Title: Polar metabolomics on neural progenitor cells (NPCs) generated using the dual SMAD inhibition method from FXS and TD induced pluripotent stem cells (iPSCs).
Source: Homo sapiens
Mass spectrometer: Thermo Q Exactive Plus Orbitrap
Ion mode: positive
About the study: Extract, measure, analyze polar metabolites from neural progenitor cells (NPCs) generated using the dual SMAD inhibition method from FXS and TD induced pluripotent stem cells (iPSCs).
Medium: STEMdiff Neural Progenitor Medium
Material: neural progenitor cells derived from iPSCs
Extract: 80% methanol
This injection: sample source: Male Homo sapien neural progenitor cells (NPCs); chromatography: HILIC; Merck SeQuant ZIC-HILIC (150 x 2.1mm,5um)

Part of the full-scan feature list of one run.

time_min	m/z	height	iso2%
10.52	168.077	5.2e4	-
10.52	171.141	4.1e4	-
10.52	157.170	4.0e4	-
10.52	115.054	3.8e4	-
10.52	173.128	3.7e4	-
10.55	710.076	4.0e5	-
10.55	709.933	4.0e5	-
10.55	710.220	3.8e5	-
10.55	330.073	2.3e5	-
10.55	709.647	2.1e5	-
10.55	340.081	1.9e5	-
10.55	621.192	1.7e5	-
10.55	828.421	1.5e5	-
10.55	218.984	1.2e5	-
10.55	290.098	7.9e4	-
10.55	206.055	7.5e4	-
10.55	993.705	6.3e4	-
10.55	827.754	6.0e4	-
10.55	280.984	5.9e4	-
10.55	993.502	5.3e4	-
10.55	244.033	5.2e4	-
10.55	362.062	4.8e4	-
10.55	141.091	4.7e4	-
10.55	297.916	4.6e4	-
10.55	186.222	4.4e4	-
10.55	180.904	4.3e4	-
10.55	176.092	3.9e4	-
10.55	208.170	3.8e4	-
10.55	99.044	3.6e4	-
10.57	709.790	3.5e5	-
10.57	827.920	1.5e5	-
10.57	217.950	6.1e4	-
10.57	130.123	5.0e4	-
10.57	185.117	4.2e4	-
10.57	242.999	4.1e4	-
10.59	621.443	2.0e5	-
10.59	220.925	1.8e5	-
10.59	260.020	8.9e4	-
10.59	204.007	6.5e4	-
10.59	142.939	4.8e4	-
10.59	171.157	4.2e4	-
10.59	186.149	4.2e4	-
10.59	708.510	4.2e4	-
10.59	227.200	3.9e4	-
10.59	124.938	3.5e4	-
10.62	223.954	6.1e4	-
10.62	221.017	6.0e4	-
10.62	257.005	5.5e4	-
10.62	439.882	5.2e4	-
10.62	114.128	5.0e4	-
10.62	188.129	4.2e4	-
10.62	107.086	3.8e4	-
10.62	165.077	3.5e4	-
10.64	193.108	5.3e4	-
10.64	138.091	4.1e4	-
10.64	228.196	3.5e4	-
10.64	254.175	3.4e4	-
10.67	212.953	5.3e4	-
10.67	170.092	5.0e4	-
10.67	123.092	4.7e4	-
10.67	146.154	4.0e4	-
10.67	241.179	3.9e4	-
10.67	232.169	3.5e4	-
10.69	440.187	1.1e5	-
10.69	590.089	4.4e4	-
10.69	236.164	3.6e4	-
10.71	206.152	2.2e5	-
10.71	215.154	2.0e5	-
10.71	382.181	1.3e5	-
10.71	293.134	7.8e4	-
10.71	183.149	4.8e4	-
10.71	290.268	4.0e4	-
10.71	152.107	3.9e4	-
10.71	201.160	3.4e4	-
10.74	248.076	2.9e5	-
10.74	657.122	2.5e5	-
10.74	454.203	1.7e5	-
10.74	444.031	1.3e5	-
10.74	137.107	6.3e4	-
10.74	320.109	5.7e4	-
10.74	417.376	4.9e4	-
10.74	167.118	4.6e4	-
10.74	182.117	4.4e4	-
10.74	226.180	3.8e4	-
10.74	101.035	3.4e4	-
10.76	146.165	3.2e5	-
10.76	669.078	2.9e5	49
10.76	259.092	2.5e5	-
10.76	651.114	2.4e5	-
10.76	262.050	2.2e5	-
10.76	308.082	2.1e5	-
10.76	484.116	1.5e5	-
10.76	70.571	9.8e4	-
10.76	278.211	4.7e4	-
10.76	241.216	3.7e4	-
10.79	309.165	2.4e5	-
10.79	250.051	1.7e5	-
10.79	733.105	1.2e5	-
10.79	257.153	8.0e4	-
10.79	657.149	7.4e4	-
10.79	268.212	6.9e4	-
10.79	399.144	6.0e4	-
10.79	691.060	5.4e4	-
10.79	120.102	4.7e4	-
10.79	749.081	3.8e4	-
10.79	105.034	3.7e4	-
10.81	188.176	2.2e5	-
10.81	123.081	5.3e4	-
10.81	179.048	5.3e4	-
10.81	175.119	5.2e4	-
10.81	210.149	4.8e4	-
10.81	142.142	4.5e4	-
10.81	169.122	4.3e4	-
10.83	755.089	7.0e4	-
10.83	108.081	5.3e4	-
10.83	148.080	3.9e4	-
10.83	200.164	3.9e4	-
10.86	245.077	3.2e5	-
10.86	285.069	9.9e4	-
10.86	711.125	9.6e4	-
10.86	231.061	6.7e4	-
10.86	310.095	4.3e4	-
10.86	205.004	4.1e4	-
10.86	259.021	4.0e4	-
10.88	267.173	1.6e5	-
10.88	287.027	9.9e4	-
10.88	388.181	9.1e4	-
10.88	212.084	6.2e4	-
10.88	362.211	6.0e4	-
10.88	286.958	4.8e4	-
10.88	300.974	4.5e4	-
10.88	153.077	4.5e4	-
10.91	142.939	2.1e5	-
10.91	164.920	6.4e4	-
10.91	212.106	5.8e4	-
10.91	224.979	4.9e4	-
10.91	202.997	4.8e4	-
10.91	306.075	4.8e4	-
10.91	199.108	4.5e4	-
10.91	166.123	3.7e4	-
10.93	506.958	3.5e5	-
10.93	547.971	3.0e5	-
10.93	523.971	8.3e4	-
10.93	626.904	7.0e4	-
10.93	561.969	4.9e4	-
10.93	284.294	4.3e4	-
10.93	358.233	4.2e4	-
10.93	200.128	4.2e4	-
10.93	223.954	3.3e4	-
10.95	506.944	2.0e5	-
10.95	528.942	1.5e5	-
10.95	604.921	1.0e5	-
10.95	530.033	9.7e4	-
10.95	375.223	5.8e4	-
10.95	164.128	4.3e4	-
10.95	188.092	4.1e4	-
10.95	139.075	3.8e4	-
10.98	188.115	1.3e5	-
10.98	97.065	5.3e4	-
10.98	524.955	4.9e4	-
10.98	115.054	4.1e4	-
10.98	373.321	3.6e4	-
11.00	448.290	7.3e4	-
11.00	698.971	6.0e4	-
11.00	299.994	4.8e4	-
11.00	154.123	4.3e4	-
11.00	97.085	4.2e4	-
11.03	297.056	4.1e5	17
11.03	354.007	1.3e5	-
11.03	274.040	1.3e5	-
11.03	278.012	1.2e5	-
11.03	407.030	7.0e4	-
11.03	334.962	5.9e4	-
11.03	252.972	5.5e4	-
11.03	410.957	5.0e4	-
11.03	256.263	4.2e4	-
11.03	101.035	4.0e4	-
11.05	236.998	4.1e5	-
11.05	256.030	2.8e5	-
11.05	230.990	8.0e4	-
11.05	432.939	5.3e4	-
11.05	429.012	5.3e4	-
11.05	213.185	4.6e4	-
11.05	185.117	4.4e4	-
11.05	142.142	4.1e4	-
11.05	258.980	3.7e4	-
11.05	129.070	3.6e4	-
11.07	264.071	1.5e5	-
11.07	309.129	9.7e4	-
11.07	286.053	6.8e4	-
11.07	243.026	4.8e4	-
11.07	99.044	3.4e4	-
11.10	130.123	4.3e4	-
11.10	165.091	4.2e4	-
11.10	82.066	3.9e4	-
11.12	341.003	5.1e5	-
11.12	400.970	1.9e5	-
11.12	386.061	9.2e4	-
11.12	460.949	6.5e4	-
11.12	378.959	5.1e4	-
11.12	400.941	4.3e4	-
11.12	524.900	4.2e4	-
11.12	422.951	3.9e4	-
11.12	271.226	3.7e4	-
11.12	165.077	3.5e4	-
11.15	384.967	3.1e5	-
11.15	161.128	1.5e5	-
11.15	440.962	1.3e5	-
11.15	403.999	6.7e4	-
11.15	382.959	6.3e4	-
11.17	182.118	3.7e4	-
11.19	406.949	9.1e4	-
11.19	606.084	9.1e4	-
11.19	113.060	4.9e4	-
11.19	425.981	4.6e4	-
11.19	251.070	4.6e4	-
11.22	482.931	5.5e4	-
11.24	175.119	2.2e5	-
11.24	258.110	2.1e5	-
11.24	505.976	9.6e4	-
11.24	120.102	4.6e4	-
11.24	206.055	4.5e4	-
11.24	194.154	4.1e4	-
11.27	483.992	3.8e5	-
11.27	298.187	2.0e5	-
11.27	505.959	8.1e4	-
11.27	146.154	5.1e4	-
11.27	127.050	3.8e4	-
11.27	251.185	3.6e4	-
11.27	297.242	3.3e4	-
11.29	186.008	5.3e4	-
11.29	212.105	5.2e4	-
11.29	139.075	3.6e4	-
11.29	150.103	3.4e4	-
11.29	115.050	3.3e4	-
11.29	123.060	3.0e4	-
11.29	99.044	2.9e4	-
11.31	233.655	5.4e4	-
11.31	226.122	4.1e4	-
11.34	186.149	4.2e4	-
11.34	154.123	3.7e4	-
11.34	176.092	3.4e4	-
11.34	197.154	3.4e4	-
11.36	306.093	5.4e5	-
11.36	351.151	1.9e5	-
11.36	263.087	1.0e5	-
11.36	353.003	4.7e4	-
11.36	186.222	4.2e4	-
11.36	226.180	3.4e4	-
11.39	328.075	3.1e5	-
11.39	344.049	6.4e4	-
11.39	380.858	4.2e4	-
11.39	358.233	3.6e4	-
11.39	125.060	3.2e4	-
11.39	185.184	3.1e4	-
11.41	359.916	3.7e4	-
11.43	165.071	4.4e4	-
11.43	357.934	3.4e4	-
11.46	143.048	5.2e4	-
11.46	201.123	4.3e4	-
11.46	254.175	3.7e4	-
11.46	105.045	3.4e4	-
11.46	213.094	3.3e4	-
11.48	268.212	5.0e4	-
11.48	124.053	4.5e4	-
11.48	284.295	4.3e4	-
11.48	127.123	3.9e4	-
11.48	147.055	3.4e4	-
11.51	137.984	3.8e4	-
11.51	123.092	3.6e4	-
11.51	96.056	3.4e4	-
11.51	180.044	3.4e4	-
11.53	158.922	6.5e4	-
11.53	163.108	4.7e4	-
11.53	99.044	3.8e4	-
11.53	189.123	3.7e4	-
11.53	120.056	3.7e4	-
11.53	208.170	3.5e4	-
11.53	137.025	3.5e4	-
11.53	207.138	3.4e4	-
11.56	446.084	2.1e5	-
11.56	262.907	1.6e5	-
11.56	205.004	7.1e4	-
11.56	281.939	5.4e4	-
11.56	97.085	4.3e4	-
11.56	302.196	4.1e4	-
11.56	153.066	3.8e4	-
11.58	369.249	3.0e5	-
11.58	185.630	5.1e4	-
11.58	200.164	4.4e4	-
11.58	101.035	3.4e4	-
11.58	352.055	3.2e4	-
11.58	201.160	3.2e4	-
11.60	115.087	3.8e5	-
11.60	284.961	4.0e4	-
11.60	380.894	3.8e4	-
11.60	99.067	3.2e4	-
11.63	379.916	5.2e4	-
11.63	199.108	5.0e4	-
11.63	87.100	4.0e4	-
11.65	306.075	2.7e5	-
11.65	185.128	2.7e5	-
11.65	328.057	1.2e5	-
11.65	466.112	9.9e4	-
11.65	81.070	6.0e4	-
11.70	206.055	3.9e4	-
11.72	211.108	4.0e4	-
11.72	202.144	3.6e4	-
11.75	357.249	1.6e5	-
11.75	226.180	4.4e4	-
11.75	121.101	3.9e4	-
11.75	123.051	3.5e4	-
11.75	211.169	3.3e4	-
11.77	189.135	1.3e5	-
11.77	179.129	9.5e4	-
11.77	217.950	8.6e4	-
11.77	232.169	4.4e4	-
11.77	271.226	4.3e4	-
11.77	125.096	3.6e4	-
11.77	123.117	3.5e4	-
11.80	267.159	4.8e4	-
11.80	219.983	4.4e4	-
11.80	142.052	4.1e4	-
11.80	186.185	3.6e4	-
11.82	250.038	2.1e5	-
11.82	209.154	4.9e4	-
11.82	236.164	3.9e4	-
11.82	325.143	3.6e4	-
11.84	272.020	5.3e4	-
11.84	186.008	3.8e4	-
11.84	193.095	3.7e4	-
11.84	208.169	3.6e4	-
11.84	229.235	3.4e4	-
11.89	405.009	9.7e4	-
11.89	598.068	6.0e4	-
11.89	108.081	4.3e4	-
11.89	563.977	3.7e4	-
11.89	165.077	3.5e4	-
11.92	545.982	6.8e4	-
11.92	603.024	6.7e4	-
11.92	422.036	5.7e4	-
11.92	241.216	5.2e4	-
11.92	185.154	4.4e4	-
11.92	197.154	4.0e4	-
11.92	297.242	3.8e4	-
11.92	166.123	3.6e4	-
11.94	169.086	3.4e4	-
11.96	523.998	2.2e5	-
11.96	161.128	1.0e5	-
11.96	129.070	4.6e4	-
11.96	268.212	4.3e4	-
11.96	187.097	3.9e4	-
11.99	243.158	1.6e5	-
11.99	200.128	4.2e4	-
11.99	181.097	4.2e4	-
11.99	120.056	4.0e4	-
11.99	144.077	3.9e4	-
12.01	128.143	6.7e4	-
12.01	198.001	5.7e4	-
12.01	152.107	4.8e4	-
12.01	120.089	4.3e4	-
12.01	140.071	2.9e4	-
12.04	221.017	6.6e4	-
12.04	219.185	3.3e4	-
12.06	201.972	1.9e5	-
12.06	303.921	7.1e4	-
12.06	168.102	5.5e4	-
12.06	244.033	4.4e4	-
12.06	127.050	3.6e4	-
12.06	123.060	3.2e4	-
12.06	168.946	3.1e4	-
12.11	744.677	4.6e4	-
12.11	613.159	4.5e4	-
12.11	255.232	3.6e4	-
12.11	165.102	3.1e4	-
12.13	82.066	3.8e4	-
12.13	75.064	3.3e4	-
12.13	147.055	3.3e4	-
12.16	220.925	2.4e5	-
12.16	242.907	7.2e4	-
12.16	176.092	3.4e4	-
12.18	280.984	8.4e4	-
12.18	100.025	6.3e4	-
12.18	286.958	5.3e4	-
12.18	238.167	4.8e4	-
12.18	141.091	4.6e4	-
12.18	83.050	4.1e4	-
12.18	127.075	4.1e4	-
12.18	222.149	3.9e4	-
12.21	96.081	5.5e5	-
12.21	186.912	9.4e4	-
12.21	222.920	8.8e4	-
12.21	340.884	5.0e4	-
12.21	183.149	4.7e4	-
12.21	164.107	3.9e4	-
12.21	88.095	3.9e4	-
12.21	169.086	3.6e4	-
12.21	166.123	3.6e4	-
12.21	270.315	3.6e4	-
12.21	109.065	3.3e4	-
